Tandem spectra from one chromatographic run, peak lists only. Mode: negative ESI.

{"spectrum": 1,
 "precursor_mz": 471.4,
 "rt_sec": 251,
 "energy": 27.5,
 "masses": [321.2, 334.3, 339.4, 352.3, 353.4, 356.3, 357.4, 378.2, 396.3, 397.4, 409.4, 410.5, 414.4, 427.3, 428.4, 452.1, 453.3, 454.4],
 "heights": [57, 38, 133, 406, 99, 263, 98, 45, 1000, 248, 418, 103, 100, 531, 179, 29, 448, 101]}

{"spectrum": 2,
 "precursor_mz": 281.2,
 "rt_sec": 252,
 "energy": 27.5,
 "masses": [113.0, 131.0, 175.6, 180.0, 181.1, 193.1, 206.0, 207.1, 219.1, 224.0, 236.1, 237.2, 238.2, 250.2, 262.1, 263.1, 264.1, 266.2],
 "heights": [250, 476, 68, 68, 85, 53, 229, 75, 158, 73, 79, 1000, 56, 63, 82, 545, 82, 43]}

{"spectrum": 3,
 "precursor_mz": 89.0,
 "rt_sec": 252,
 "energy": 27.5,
 "masses": [88.9],
 "heights": [1000]}

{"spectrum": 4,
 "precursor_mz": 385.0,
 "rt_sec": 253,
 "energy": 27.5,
 "masses": [305.1, 306.1, 341.1],
 "heights": [1000, 187, 13]}

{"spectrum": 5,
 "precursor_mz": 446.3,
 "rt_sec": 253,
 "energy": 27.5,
 "masses": [127.9, 129.0, 146.0, 255.3, 262.1, 273.2, 274.2, 317.0, 318.2, 384.3, 385.4, 401.2, 402.3, 403.4, 407.1, 427.1, 428.2, 429.2],
 "heights": [262, 13, 64, 14, 19, 175, 35, 146, 29, 24, 18, 34, 435, 107, 47, 35, 1000, 287]}

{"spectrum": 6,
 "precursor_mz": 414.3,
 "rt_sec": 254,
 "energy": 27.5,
 "masses": [277.2, 321.3, 322.3, 325.6, 333.0, 334.2, 339.3, 340.3, 352.2, 353.4, 355.0, 357.3, 358.3, 370.3, 371.4, 378.3, 396.3, 397.3],
 "heights": [77, 173, 21, 22, 30, 61, 674, 165, 600, 88, 21, 117, 24, 431, 121, 23, 1000, 264]}

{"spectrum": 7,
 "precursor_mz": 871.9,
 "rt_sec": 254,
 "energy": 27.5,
 "masses": [744.4, 771.9, 772.6, 782.0, 788.1, 792.2, 798.0, 807.3, 817.3, 845.8, 849.5, 850.3, 851.8, 852.6, 855.8, 856.7, 861.6, 862.4],
 "heights": [126, 305, 211, 379, 310, 127, 210, 128, 122, 381, 109, 205, 1000, 186, 833, 186, 746, 143]}

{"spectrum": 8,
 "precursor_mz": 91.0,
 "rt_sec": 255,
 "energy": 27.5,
 "masses": [59.0, 71.0, 89.0, 90.9],
 "heights": [34, 65, 36, 1000]}

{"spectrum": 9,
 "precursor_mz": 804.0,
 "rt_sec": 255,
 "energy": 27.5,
 "masses": [725.0, 735.1, 759.8, 763.4, 764.2, 767.4, 773.2, 774.0, 777.6, 778.7, 779.4, 780.2, 783.2, 783.8, 784.6, 788.0, 789.5, 794.0],
 "heights": [87, 94, 67, 412, 121, 81, 356, 136, 53, 80, 633, 156, 202, 243, 55, 174, 1000, 407]}

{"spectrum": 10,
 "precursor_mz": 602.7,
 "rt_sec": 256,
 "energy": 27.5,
 "masses": [591.8],
 "heights": [1000]}

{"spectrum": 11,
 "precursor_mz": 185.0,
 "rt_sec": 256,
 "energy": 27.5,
 "masses": [59.0, 68.9, 88.9, 90.0, 97.2, 114.9, 116.0, 123.1, 125.0, 139.1, 140.0, 141.1, 147.0, 153.1, 157.0, 160.6, 166.9, 185.1],
 "heights": [35, 64, 312, 31, 152, 90, 47, 41, 33, 88, 99, 1000, 61, 34, 78, 34, 519, 392]}

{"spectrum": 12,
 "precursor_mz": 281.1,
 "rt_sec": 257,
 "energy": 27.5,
 "masses": [263.1],
 "heights": [1000]}

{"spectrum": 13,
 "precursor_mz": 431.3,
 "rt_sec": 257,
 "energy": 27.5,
 "masses": [159.9, 161.1, 162.0, 244.1, 285.2, 288.4, 304.1, 305.2, 311.1, 325.1, 386.1, 387.0, 388.2, 391.0, 392.3, 401.0, 412.0, 413.4],
 "heights": [1000, 191, 39, 53, 48, 171, 342, 78, 38, 156, 82, 124, 42, 99, 74, 46, 88, 193]}

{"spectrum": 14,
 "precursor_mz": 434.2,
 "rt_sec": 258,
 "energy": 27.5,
 "masses": [333.3, 390.2, 391.1, 403.0, 415.3, 416.1, 417.2],
 "heights": [11, 1000, 24, 17, 16, 11, 21]}

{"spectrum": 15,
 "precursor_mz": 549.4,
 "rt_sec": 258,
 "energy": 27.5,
 "masses": [233.1, 305.1, 343.3, 377.3, 415.3, 463.4, 464.4, 486.8, 487.4, 488.5, 505.3, 506.3, 527.0, 531.3, 532.4],
 "heights": [26, 22, 12, 15, 22, 1000, 226, 25, 624, 167, 25, 11, 11, 477, 159]}

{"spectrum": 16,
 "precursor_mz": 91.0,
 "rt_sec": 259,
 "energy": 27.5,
 "masses": [59.0, 71.0, 89.0, 90.9],
 "heights": [52, 88, 40, 1000]}

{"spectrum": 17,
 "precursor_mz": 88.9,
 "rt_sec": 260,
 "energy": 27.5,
 "masses": [88.4, 89.1],
 "heights": [111, 1000]}

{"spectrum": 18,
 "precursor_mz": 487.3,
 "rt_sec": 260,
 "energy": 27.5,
 "masses": [345.2, 359.3, 361.3, 362.4, 367.0, 383.3, 385.4, 424.3, 442.2, 443.1, 444.4, 445.7, 454.4, 456.3, 459.8, 468.3, 469.1, 470.2],
 "heights": [205, 44, 1000, 58, 43, 198, 46, 100, 222, 78, 72, 42, 40, 74, 48, 185, 264, 192]}

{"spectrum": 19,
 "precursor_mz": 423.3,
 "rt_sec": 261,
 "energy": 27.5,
 "masses": [154.0, 254.4, 289.3, 303.2, 315.1, 334.2, 349.0, 351.5, 358.6, 378.2, 379.2, 382.2, 390.0, 402.0, 403.9, 405.0, 406.1, 407.2],
 "heights": [1000, 96, 99, 98, 107, 122, 194, 163, 145, 416, 145, 117, 201, 218, 126, 884, 390, 84]}

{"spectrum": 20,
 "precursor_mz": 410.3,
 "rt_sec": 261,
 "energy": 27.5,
 "masses": [128.0, 146.0, 154.1, 252.0, 281.3, 282.2, 309.2, 323.2, 341.8, 342.9, 349.1, 365.0, 366.1, 367.1, 379.2, 391.5, 392.4, 393.1],
 "heights": [396, 23, 79, 33, 1000, 130, 20, 20, 26, 26, 32, 72, 197, 82, 15, 83, 68, 33]}

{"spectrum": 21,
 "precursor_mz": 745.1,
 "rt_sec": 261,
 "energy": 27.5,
 "masses": [615.4, 689.4, 690.2, 694.8, 697.2, 699.4, 700.6, 703.4, 704.2, 709.7, 726.2, 729.5, 732.9, 733.6, 734.8, 735.6],
 "heights": [15, 14, 22, 13, 51, 23, 37, 21, 48, 46, 12, 17, 26, 21, 1000, 418]}

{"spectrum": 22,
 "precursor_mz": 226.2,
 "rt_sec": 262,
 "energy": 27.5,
 "masses": [83.0, 153.1, 167.1, 181.0, 182.2, 184.0, 185.2, 197.2, 207.2],
 "heights": [22, 13, 46, 58, 76, 1000, 75, 12, 23]}

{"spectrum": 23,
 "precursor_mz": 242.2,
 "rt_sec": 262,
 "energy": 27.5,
 "masses": [73.9, 86.0, 101.1, 129.8, 167.0, 168.0, 169.1, 180.0, 181.1, 197.1, 198.1, 199.2, 212.9, 223.4, 224.3, 225.1, 229.1],
 "heights": [45, 105, 11, 28, 199, 11, 15, 1000, 71, 63, 120, 11, 44, 56, 138, 40, 19]}

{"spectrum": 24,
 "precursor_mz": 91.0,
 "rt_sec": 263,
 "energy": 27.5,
 "masses": [59.0, 70.9, 88.9, 91.0],
 "heights": [49, 63, 25, 1000]}

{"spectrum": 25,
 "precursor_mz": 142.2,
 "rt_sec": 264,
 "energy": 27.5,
 "masses": [71.0, 73.1, 75.0, 96.7, 98.0, 99.1, 100.1, 101.0, 101.9, 102.9, 113.0, 123.1, 124.1, 125.2, 127.1, 133.1, 139.0, 142.2],
 "heights": [26, 3, 3, 11, 11, 4, 2, 6, 2, 8, 5, 6, 8, 2, 8, 16, 2, 1000]}

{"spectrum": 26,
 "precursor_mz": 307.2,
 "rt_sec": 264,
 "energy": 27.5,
 "masses": [207.2, 231.2, 233.3, 239.3, 245.2, 257.2, 259.1, 260.2, 261.2, 262.3, 263.0, 279.1, 280.3, 289.2],
 "heights": [11, 10, 36, 15, 47, 23, 1000, 158, 830, 161, 71, 96, 11, 57]}

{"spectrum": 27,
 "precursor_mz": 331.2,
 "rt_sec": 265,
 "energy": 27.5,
 "masses": [162.0, 162.9, 175.2, 177.1, 189.2, 199.2, 209.1, 243.2, 244.3, 251.2, 253.2, 269.2, 270.1, 287.2, 288.3, 295.2, 313.2, 314.3],
 "heights": [334, 34, 14, 12, 63, 21, 15, 322, 36, 20, 68, 725, 94, 1000, 152, 44, 290, 76]}

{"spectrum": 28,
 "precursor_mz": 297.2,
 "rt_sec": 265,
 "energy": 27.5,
 "masses": [209.9, 235.2, 236.3, 253.0, 278.1, 279.2, 280.2, 281.1],
 "heights": [16, 1000, 162, 15, 62, 517, 71, 28]}

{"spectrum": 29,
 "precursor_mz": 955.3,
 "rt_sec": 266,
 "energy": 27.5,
 "masses": [923.5, 925.5, 928.8, 930.0, 931.6, 932.3, 933.9, 934.6, 937.0, 937.7, 938.9, 940.1, 940.8],
 "heights": [21, 52, 205, 15, 142, 55, 125, 35, 23, 1000, 22, 68, 27]}

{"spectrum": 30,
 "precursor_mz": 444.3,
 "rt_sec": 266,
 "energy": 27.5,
 "masses": [128.0, 146.0, 181.0, 225.1, 253.1, 271.1, 314.3, 315.2, 316.1, 349.0, 370.2, 381.7, 382.4, 400.2, 401.4, 425.3, 426.3, 427.3],
 "heights": [331, 821, 70, 88, 70, 228, 369, 746, 138, 49, 47, 57, 131, 919, 329, 43, 1000, 420]}

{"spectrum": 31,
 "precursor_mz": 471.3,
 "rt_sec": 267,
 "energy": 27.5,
 "masses": [308.0, 333.1, 341.3, 345.7, 351.8, 365.5, 392.1, 395.2, 396.5, 397.3, 423.0, 426.0, 427.1, 428.4, 452.4, 453.1, 454.1, 471.4],
 "heights": [235, 232, 587, 636, 210, 341, 208, 238, 769, 522, 315, 623, 358, 431, 935, 1000, 665, 333]}

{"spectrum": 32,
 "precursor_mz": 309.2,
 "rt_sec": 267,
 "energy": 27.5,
 "masses": [139.1, 247.2, 248.2, 265.1, 291.1, 292.2],
 "heights": [14, 1000, 136, 37, 541, 82]}

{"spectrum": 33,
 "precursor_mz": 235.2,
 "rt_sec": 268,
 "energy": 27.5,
 "masses": [79.0, 120.9, 151.0, 162.9, 163.9, 178.0, 190.2, 191.1, 191.9, 192.9, 207.1, 208.2, 212.8, 213.7, 217.2, 218.3, 220.2, 235.4],
 "heights": [1000, 26, 57, 42, 40, 33, 82, 126, 49, 30, 35, 37, 157, 61, 70, 28, 331, 26]}

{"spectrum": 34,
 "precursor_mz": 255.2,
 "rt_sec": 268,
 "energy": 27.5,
 "masses": [121.0, 169.1, 183.7, 192.0, 207.0, 210.3, 211.2, 212.2, 222.7, 224.0, 225.2, 227.1, 235.8, 237.1, 238.1, 240.1, 246.2, 255.0],
 "heights": [13, 16, 13, 19, 13, 93, 1000, 405, 15, 21, 26, 22, 14, 163, 39, 14, 13, 71]}

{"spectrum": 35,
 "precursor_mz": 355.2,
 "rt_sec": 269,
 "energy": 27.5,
 "masses": [162.0, 163.0, 193.1, 237.1, 267.3, 311.1, 312.2, 337.1],
 "heights": [151, 16, 57, 31, 13, 1000, 37, 25]}

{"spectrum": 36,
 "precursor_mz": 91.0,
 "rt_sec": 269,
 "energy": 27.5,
 "masses": [58.9, 71.0, 89.0, 91.0],
 "heights": [45, 52, 36, 1000]}

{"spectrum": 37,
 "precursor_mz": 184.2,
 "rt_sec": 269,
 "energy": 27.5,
 "masses": [57.0, 69.0, 73.2, 89.0, 94.7, 96.8, 100.8, 111.0, 124.9, 139.1, 140.1, 141.1, 153.1, 155.0, 165.0, 166.0, 167.1, 184.0],
 "heights": [47, 64, 43, 437, 54, 130, 52, 47, 68, 1000, 158, 473, 118, 125, 434, 100, 230, 100]}

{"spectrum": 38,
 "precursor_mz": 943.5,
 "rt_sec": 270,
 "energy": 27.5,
 "masses": [618.4, 619.6, 620.4, 621.5, 739.7, 752.9, 761.3, 839.3, 848.7, 870.4, 871.0, 872.0, 907.8, 908.6, 911.4, 922.4, 925.3, 926.9],
 "heights": [364, 334, 1000, 336, 289, 102, 488, 185, 360, 315, 423, 380, 100, 178, 184, 163, 125, 333]}

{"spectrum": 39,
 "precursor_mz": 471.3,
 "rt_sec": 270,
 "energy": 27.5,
 "masses": [180.2, 193.9, 348.0, 350.7, 357.5, 365.1, 394.2, 397.3, 409.2, 426.2, 427.1, 430.0, 432.5, 435.1, 443.1, 452.4, 453.3, 454.4],
 "heights": [29, 25, 35, 18, 24, 40, 21, 24, 41, 63, 145, 19, 23, 35, 36, 134, 1000, 70]}

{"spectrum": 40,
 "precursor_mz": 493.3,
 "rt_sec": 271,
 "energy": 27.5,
 "masses": [373.3, 374.3, 448.3, 449.3, 450.2, 457.3, 458.2, 475.2, 476.3, 493.0],
 "heights": [456, 118, 11, 46, 10, 120, 18, 1000, 235, 17]}

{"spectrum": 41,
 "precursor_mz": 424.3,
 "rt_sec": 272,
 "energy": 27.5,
 "masses": [127.9, 129.1, 146.2, 154.0, 270.4, 295.2, 296.2, 337.3, 351.1, 355.4, 362.4, 379.3, 380.3, 381.3, 393.3, 405.4, 406.2, 407.3],
 "heights": [236, 17, 13, 34, 13, 772, 146, 11, 22, 44, 11, 316, 280, 58, 12, 59, 1000, 262]}

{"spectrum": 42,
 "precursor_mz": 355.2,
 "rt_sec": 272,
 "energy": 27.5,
 "masses": [215.1, 227.1, 229.1, 231.2, 277.0, 281.2, 283.2, 305.2, 306.7, 307.4, 308.3, 309.2, 310.2, 311.2, 312.2, 337.2, 338.2, 353.3],
 "heights": [109, 108, 112, 106, 149, 237, 157, 123, 175, 413, 216, 658, 250, 1000, 124, 823, 129, 117]}

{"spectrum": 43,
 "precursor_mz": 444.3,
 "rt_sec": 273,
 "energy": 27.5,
 "masses": [128.0, 146.0, 180.9, 225.1, 271.3, 272.2, 314.3, 315.3, 316.3, 355.3, 371.3, 382.3, 398.8, 400.3, 401.3, 425.5, 426.3, 427.3],
 "heights": [268, 421, 89, 106, 214, 40, 324, 227, 67, 45, 50, 111, 58, 804, 185, 149, 1000, 222]}

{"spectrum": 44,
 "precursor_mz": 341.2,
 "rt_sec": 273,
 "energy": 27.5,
 "masses": [180.2, 223.1, 241.3, 250.0, 267.2, 296.6, 297.2, 298.2, 323.3],
 "heights": [11, 1000, 35, 18, 14, 26, 179, 133, 40]}

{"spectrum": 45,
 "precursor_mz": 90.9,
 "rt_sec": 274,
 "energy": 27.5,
 "masses": [58.9, 71.0, 88.9, 91.0],
 "heights": [72, 63, 38, 1000]}

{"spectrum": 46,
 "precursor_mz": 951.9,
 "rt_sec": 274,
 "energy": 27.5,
 "masses": [918.9, 925.5, 926.2, 929.3, 930.0, 933.7, 935.7],
 "heights": [65, 25, 27, 28, 1000, 10, 28]}

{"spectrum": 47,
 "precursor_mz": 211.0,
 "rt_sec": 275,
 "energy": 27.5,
 "masses": [148.0, 154.0, 167.1],
 "heights": [29, 1000, 448]}

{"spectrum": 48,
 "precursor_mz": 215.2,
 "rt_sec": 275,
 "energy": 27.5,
 "masses": [83.0, 85.1, 113.2, 129.0, 143.2, 169.0, 170.1, 171.1, 172.1, 179.1, 183.0, 195.2, 196.0, 197.2, 198.2, 215.1],
 "heights": [12, 45, 76, 26, 11, 1000, 106, 58, 17, 58, 11, 68, 25, 153, 23, 36]}

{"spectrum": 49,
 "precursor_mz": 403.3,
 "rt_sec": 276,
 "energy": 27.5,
 "masses": [130.9, 143.1, 160.9, 178.9, 222.1, 223.1, 224.2, 301.3, 329.3, 334.9, 345.4, 358.4, 359.2, 371.2, 381.3, 385.2, 386.3, 402.9],
 "heights": [130, 210, 111, 136, 61, 1000, 167, 56, 41, 60, 48, 101, 95, 53, 39, 208, 47, 48]}

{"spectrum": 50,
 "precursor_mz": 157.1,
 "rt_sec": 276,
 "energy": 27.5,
 "masses": [157.1],
 "heights": [1000]}

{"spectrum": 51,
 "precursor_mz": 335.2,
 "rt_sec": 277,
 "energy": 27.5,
 "masses": [100.9, 187.2, 204.7, 241.3, 257.1, 272.4, 273.2, 275.1, 289.3, 290.2, 291.0, 292.0, 294.9, 295.8, 313.1, 316.1, 317.3, 319.2],
 "heights": [68, 100, 20, 18, 100, 44, 81, 134, 31, 27, 60, 47, 1000, 29, 16, 52, 333, 38]}

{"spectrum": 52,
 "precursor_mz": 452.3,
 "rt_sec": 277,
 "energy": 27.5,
 "masses": [137.0, 154.1, 225.2, 297.2, 390.2, 407.1, 408.1, 433.2, 434.3, 435.1],
 "heights": [23, 1000, 13, 358, 15, 29, 33, 38, 17, 15]}

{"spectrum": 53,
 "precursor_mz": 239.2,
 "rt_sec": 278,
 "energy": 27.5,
 "masses": [83.0, 111.0, 129.0, 137.1, 155.0, 177.2, 195.0, 221.1, 222.2, 223.0],
 "heights": [36, 22, 767, 31, 34, 34, 55, 1000, 40, 17]}

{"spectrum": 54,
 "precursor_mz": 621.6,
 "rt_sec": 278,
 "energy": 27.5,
 "masses": [233.1, 305.1, 377.2, 487.4, 535.4, 536.5, 559.4, 560.5, 577.3, 578.4, 603.4, 604.5],
 "heights": [19, 13, 15, 38, 1000, 262, 649, 207, 35, 11, 438, 153]}

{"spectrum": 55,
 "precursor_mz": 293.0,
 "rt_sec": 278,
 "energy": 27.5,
 "masses": [221.2, 236.2],
 "heights": [301, 1000]}

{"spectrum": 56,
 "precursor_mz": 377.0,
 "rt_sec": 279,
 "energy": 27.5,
 "masses": [293.1, 315.0, 358.9, 360.0],
 "heights": [36, 1000, 93, 14]}

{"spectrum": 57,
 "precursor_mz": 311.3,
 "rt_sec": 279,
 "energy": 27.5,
 "masses": [249.3, 250.2, 267.3, 293.2, 294.2],
 "heights": [1000, 156, 13, 421, 80]}

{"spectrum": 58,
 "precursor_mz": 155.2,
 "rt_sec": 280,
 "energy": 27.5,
 "masses": [71.0, 85.1, 86.0, 96.0, 109.1, 111.2, 112.0, 113.0, 122.0, 127.1, 128.1, 131.0, 135.8, 137.1, 138.9, 140.9, 146.1, 155.3],
 "heights": [6, 2, 4, 3, 1, 15, 6, 5, 2, 37, 5, 2, 10, 32, 3, 7, 31, 1000]}

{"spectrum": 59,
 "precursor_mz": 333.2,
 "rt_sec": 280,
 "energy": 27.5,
 "masses": [203.0, 205.2, 206.2, 215.0, 217.2, 219.2, 223.1, 231.2, 259.2, 283.1, 285.2, 286.2, 287.2, 288.2, 289.2, 314.5, 315.2, 316.3],
 "heights": [52, 94, 12, 19, 39, 20, 14, 21, 32, 51, 527, 107, 1000, 204, 16, 31, 53, 11]}

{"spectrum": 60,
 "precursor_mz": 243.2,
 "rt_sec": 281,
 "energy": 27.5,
 "masses": [125.0, 169.0, 187.1],
 "heights": [1000, 231, 15]}

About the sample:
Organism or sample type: Rattus norvegicus
Instrument: Thermo Q Exactive Orbitrap
Material: brain tissue
Method: negative mode, reversed phase C18-PFP
This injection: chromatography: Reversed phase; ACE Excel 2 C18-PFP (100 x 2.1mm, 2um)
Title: Cocaine administration and withdrawal
